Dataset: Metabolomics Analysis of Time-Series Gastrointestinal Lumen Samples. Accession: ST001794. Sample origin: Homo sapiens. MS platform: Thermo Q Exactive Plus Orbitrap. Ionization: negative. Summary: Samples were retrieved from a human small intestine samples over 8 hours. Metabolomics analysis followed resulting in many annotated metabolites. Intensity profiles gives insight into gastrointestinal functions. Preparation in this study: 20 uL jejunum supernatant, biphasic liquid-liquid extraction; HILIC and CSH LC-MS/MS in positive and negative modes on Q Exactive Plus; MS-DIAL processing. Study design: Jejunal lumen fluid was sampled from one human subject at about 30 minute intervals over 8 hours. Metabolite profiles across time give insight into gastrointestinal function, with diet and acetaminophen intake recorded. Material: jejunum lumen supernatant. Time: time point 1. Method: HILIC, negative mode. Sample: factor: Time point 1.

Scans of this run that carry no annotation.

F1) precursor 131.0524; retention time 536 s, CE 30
70.0282;14|113.0341;50|114.0179;49|131.0524;100

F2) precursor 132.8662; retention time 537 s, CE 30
64.3980;2|81.2376;2|115.0019;2|132.8661;100

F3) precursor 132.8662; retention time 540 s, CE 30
57.2203;1|75.0374;1|88.1348;1|91.3248;1|100.4718;1|108.0199;1|132.8662;100

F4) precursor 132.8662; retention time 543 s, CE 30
51.0346;1|72.9677;1|76.1049;1|115.0023;1|132.8661;100

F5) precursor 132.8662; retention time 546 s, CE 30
79.2043;1|132.8661;100

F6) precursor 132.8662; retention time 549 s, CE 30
62.0792;1|70.7289;1|118.9233;1|132.8661;100

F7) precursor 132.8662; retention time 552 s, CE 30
56.7747;1|64.8941;1|132.8661;100

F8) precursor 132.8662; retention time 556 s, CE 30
50.6341;1|78.7086;1|81.5288;1|81.7359;1|90.4421;1|132.8661;100

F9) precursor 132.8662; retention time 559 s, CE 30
50.0927;1|84.8286;1|85.4764;1|96.1820;1|132.8662;100

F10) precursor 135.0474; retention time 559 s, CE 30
91.0576;100|117.0146;18|135.0476;25

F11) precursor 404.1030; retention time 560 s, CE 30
61.9868;100|78.8081;1|96.0757;1

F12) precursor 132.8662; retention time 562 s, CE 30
58.8755;1|61.9485;1|66.3015;2|68.7784;2|81.3489;1|109.7754;2|115.0019;2|132.8661;100

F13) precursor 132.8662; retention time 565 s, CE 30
55.5255;1|71.8439;1|132.8661;100

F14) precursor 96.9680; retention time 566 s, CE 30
78.9574;100|96.9680;13

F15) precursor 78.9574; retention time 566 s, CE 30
62.3264;1|62.9628;1|63.7575;1|69.8042;2|78.9574;100

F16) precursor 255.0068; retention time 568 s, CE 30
78.9573;2|91.0575;12|117.0148;3|135.0474;100|186.9381;10

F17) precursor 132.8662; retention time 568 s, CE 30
50.0284;1|71.0124;2|115.0022;3|132.8662;100

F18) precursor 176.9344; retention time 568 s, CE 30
67.2711;2|74.8309;2|78.9574;100|97.2163;2|97.4285;2|99.1795;2|126.3575;2|158.9236;33|176.9345;29

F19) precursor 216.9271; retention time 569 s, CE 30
78.9574;36|96.9680;100|198.9167;11

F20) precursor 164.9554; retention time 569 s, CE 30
59.0122;2|75.0072;18|78.9575;22|96.9680;100|121.0279;8|129.0172;2

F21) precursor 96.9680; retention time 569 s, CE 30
78.9574;100|96.9680;15

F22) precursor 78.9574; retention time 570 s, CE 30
78.9574;100

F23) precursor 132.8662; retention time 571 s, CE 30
79.7093;1|115.0019;4|130.2724;2|132.8661;100

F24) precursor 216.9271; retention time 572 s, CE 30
78.9574;36|96.9679;100|153.8939;1|198.9163;9

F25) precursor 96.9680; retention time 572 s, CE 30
78.9574;100|96.9681;14

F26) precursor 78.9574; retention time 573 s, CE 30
78.9574;100

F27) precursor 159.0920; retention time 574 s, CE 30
61.9319;2|73.0136;3|96.0631;4|97.0693;11|115.1021;9|139.0474;2|140.0529;16|140.0755;2|141.0591;4|159.0920;100

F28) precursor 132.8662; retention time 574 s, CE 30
71.0121;3|81.9401;2|95.1039;2|115.0018;3|132.8662;100

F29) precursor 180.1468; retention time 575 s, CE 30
138.1249;100|163.1203;5|180.1469;13

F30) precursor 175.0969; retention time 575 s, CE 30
78.9576;1|118.9645;2|131.0809;100|146.9595;14|157.0737;3|175.0970;8

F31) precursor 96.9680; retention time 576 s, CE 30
78.9574;100|96.9680;14

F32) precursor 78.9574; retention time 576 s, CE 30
78.9574;100

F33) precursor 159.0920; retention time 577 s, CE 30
73.0138;3|95.0566;3|96.0630;11|97.0693;8|112.0801;3|115.1022;10|140.0529;13|140.0742;3|141.0591;11|159.0919;100

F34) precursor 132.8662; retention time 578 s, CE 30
71.0122;4|88.1259;2|115.0018;5|132.8662;100

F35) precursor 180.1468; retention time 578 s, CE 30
138.1248;100|163.1201;5|180.1469;12

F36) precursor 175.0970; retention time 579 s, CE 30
78.9577;2|85.0280;1|101.0228;1|118.9648;4|131.0810;100|146.9595;22|157.0737;5|175.0968;10

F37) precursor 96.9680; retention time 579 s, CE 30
78.9574;100|96.9680;13

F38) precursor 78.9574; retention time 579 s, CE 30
55.0605;1|74.7545;1|78.9574;100

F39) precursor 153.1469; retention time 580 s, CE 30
53.8803;1|54.6880;1|56.1988;2|56.8332;1|59.1220;1|76.3403;1|99.7593;2|107.8732;1|153.1468;100

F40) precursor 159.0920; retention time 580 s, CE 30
73.0137;3|95.0568;3|96.0630;13|97.0693;9|112.0799;3|115.1021;9|140.0528;13|140.0741;4|141.0592;11|159.0919;100

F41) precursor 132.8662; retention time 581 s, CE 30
71.0122;5|79.8776;2|115.0021;9|132.8661;100

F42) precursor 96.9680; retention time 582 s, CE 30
78.9574;100|96.9680;14

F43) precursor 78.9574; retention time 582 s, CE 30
78.9574;100

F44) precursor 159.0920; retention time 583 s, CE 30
73.0136;2|95.0567;2|96.0631;11|97.0694;9|112.0802;2|115.1021;10|140.0529;14|140.0735;3|141.0592;11|159.0920;100

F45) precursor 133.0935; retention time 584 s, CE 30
53.0244;7|71.0123;10|115.0020;36|133.0934;100

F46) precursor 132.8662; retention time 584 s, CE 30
71.0121;3|91.0333;2|115.0021;3|132.8661;100

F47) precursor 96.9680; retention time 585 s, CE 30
78.9574;100|96.9679;17

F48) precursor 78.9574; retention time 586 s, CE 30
52.7515;2|78.9574;100

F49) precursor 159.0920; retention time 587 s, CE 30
73.0139;3|96.0630;14|97.0695;8|112.0800;3|115.1020;10|130.9818;2|139.0461;2|140.0526;13|141.0591;11|159.0920;100

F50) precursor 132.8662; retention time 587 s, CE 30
50.1023;2|60.4315;2|69.8438;2|79.4397;2|85.0596;2|90.3701;2|97.1295;2|125.1804;2|132.8662;100

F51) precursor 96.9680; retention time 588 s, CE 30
78.9574;100|96.9680;16

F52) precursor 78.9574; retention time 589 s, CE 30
59.8949;2|78.9574;100

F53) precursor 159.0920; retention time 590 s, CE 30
95.0570;2|96.0630;12|97.0696;3|115.1020;4|130.9821;14|140.0528;9|141.0588;9|159.0920;100

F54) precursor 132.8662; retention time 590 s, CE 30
70.0802;2|75.7271;2|132.8663;100

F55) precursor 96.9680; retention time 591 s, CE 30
78.9574;100|96.9679;13

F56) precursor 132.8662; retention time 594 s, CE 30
58.2555;2|64.5212;2|84.4196;2|132.8662;100

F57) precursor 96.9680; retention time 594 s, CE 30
78.9574;100|96.9681;15

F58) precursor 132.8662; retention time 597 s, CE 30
65.9522;2|88.2229;2|91.3288;2|115.0018;2|132.8662;100

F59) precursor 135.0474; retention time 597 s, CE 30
73.0247;5|75.0070;6|91.0577;100|117.0146;17|135.0471;33

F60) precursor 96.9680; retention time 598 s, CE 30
78.9574;100|96.9679;12

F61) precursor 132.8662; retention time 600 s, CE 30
57.2393;1|64.5853;1|114.0047;2|115.0019;2|125.2180;2|126.6520;1|129.4097;2|132.8662;100

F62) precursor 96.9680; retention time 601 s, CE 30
56.1310;1|78.9574;100|96.9678;14

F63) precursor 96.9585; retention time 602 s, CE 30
78.9574;43|79.9558;5|96.9585;100

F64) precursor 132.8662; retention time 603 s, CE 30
71.0123;10|115.0019;18|132.8662;100

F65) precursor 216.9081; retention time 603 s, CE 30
96.9584;100|216.9070;4

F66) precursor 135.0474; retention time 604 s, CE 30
75.0070;40|91.0577;100|116.0086;9|135.0473;30

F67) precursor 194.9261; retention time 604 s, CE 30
75.0072;1|96.9584;100|194.9265;1

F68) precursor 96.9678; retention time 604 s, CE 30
78.9574;68|79.9557;100

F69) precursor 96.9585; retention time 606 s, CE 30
78.9574;22|79.9556;6|96.9584;100

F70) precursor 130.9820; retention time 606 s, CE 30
120.8595;90|128.1423;100

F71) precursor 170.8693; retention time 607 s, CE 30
126.8794;100

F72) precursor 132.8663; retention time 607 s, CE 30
50.7476;2|62.7740;2|65.5519;2|90.3458;2|112.6307;2|132.8661;100

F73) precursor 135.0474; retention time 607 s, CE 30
50.1116;20|51.8912;19|71.4296;23|91.0576;100|135.0475;26

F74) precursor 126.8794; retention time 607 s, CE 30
54.6509;5|92.0535;4|126.8795;100

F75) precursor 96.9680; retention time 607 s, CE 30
78.9574;100|79.9557;12

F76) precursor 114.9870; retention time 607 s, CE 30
72.6834;3|82.8287;3|86.9924;5|102.9871;100

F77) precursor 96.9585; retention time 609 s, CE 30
66.3385;1|78.3202;1|78.9574;63|79.9557;6|96.9584;100

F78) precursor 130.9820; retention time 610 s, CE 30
96.8158;93|97.7983;100

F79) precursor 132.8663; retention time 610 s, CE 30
55.9443;2|59.9293;2|71.0122;2|112.1045;2|113.9412;2|115.0020;2|132.8662;100

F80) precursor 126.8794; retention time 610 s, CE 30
51.0349;7|65.7859;7|69.2373;7|81.3755;7|99.3439;7|126.8794;100

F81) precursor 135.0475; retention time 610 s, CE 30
74.5931;15|78.7777;17|91.0575;100|117.0139;19

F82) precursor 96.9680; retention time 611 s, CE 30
50.7764;2|57.7230;1|78.9574;100|79.9557;4

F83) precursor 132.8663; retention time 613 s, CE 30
66.1151;2|71.0121;3|88.7619;1|115.0022;7|115.5101;2|132.8662;100

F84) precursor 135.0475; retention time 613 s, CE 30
56.3979;15|68.0919;12|71.5270;13|91.0576;100|100.3562;13|125.4817;17

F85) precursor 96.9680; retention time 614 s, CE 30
78.9574;100|79.9557;3|96.9681;13

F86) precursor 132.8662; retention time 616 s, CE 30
57.0532;1|57.0564;2|71.0121;8|115.0023;12|132.8662;100

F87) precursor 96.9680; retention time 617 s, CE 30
50.2373;1|62.7723;1|69.6230;1|78.9574;100|79.9557;6|82.4725;1|90.2220;2

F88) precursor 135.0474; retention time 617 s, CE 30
75.8990;18|91.0575;100|120.0403;21|125.0602;18|135.0469;25

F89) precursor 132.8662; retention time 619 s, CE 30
51.9458;1|71.0122;11|115.0019;15|132.8662;100

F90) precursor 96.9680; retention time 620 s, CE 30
78.9574;100|79.9558;3|96.9680;13

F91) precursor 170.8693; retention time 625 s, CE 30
126.8794;100

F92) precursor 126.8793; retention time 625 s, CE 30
51.8411;5|52.8709;5|61.3431;5|61.4514;5|70.7192;5|74.8581;5|76.9902;5|98.2229;6|113.4802;5|126.8796;100

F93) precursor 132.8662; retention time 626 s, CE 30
71.0122;6|93.9216;2|115.0023;4|132.8662;100

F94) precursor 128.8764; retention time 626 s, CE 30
67.9745;6|71.0475;6|88.0220;6|128.8765;100

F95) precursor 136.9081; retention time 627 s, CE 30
69.5128;7|92.9184;100|127.7056;7

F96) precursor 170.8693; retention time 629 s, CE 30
126.8794;100

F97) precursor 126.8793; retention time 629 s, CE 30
69.0083;3|117.9213;3|126.8795;100

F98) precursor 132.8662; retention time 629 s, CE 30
61.9100;2|71.0123;3|104.0593;2|115.0024;7|132.8662;100

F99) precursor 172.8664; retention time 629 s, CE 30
128.8764;100|172.8669;1

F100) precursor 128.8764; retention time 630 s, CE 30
75.2171;5|77.4661;6|101.1979;6|110.6594;7|121.6344;7|128.8766;100
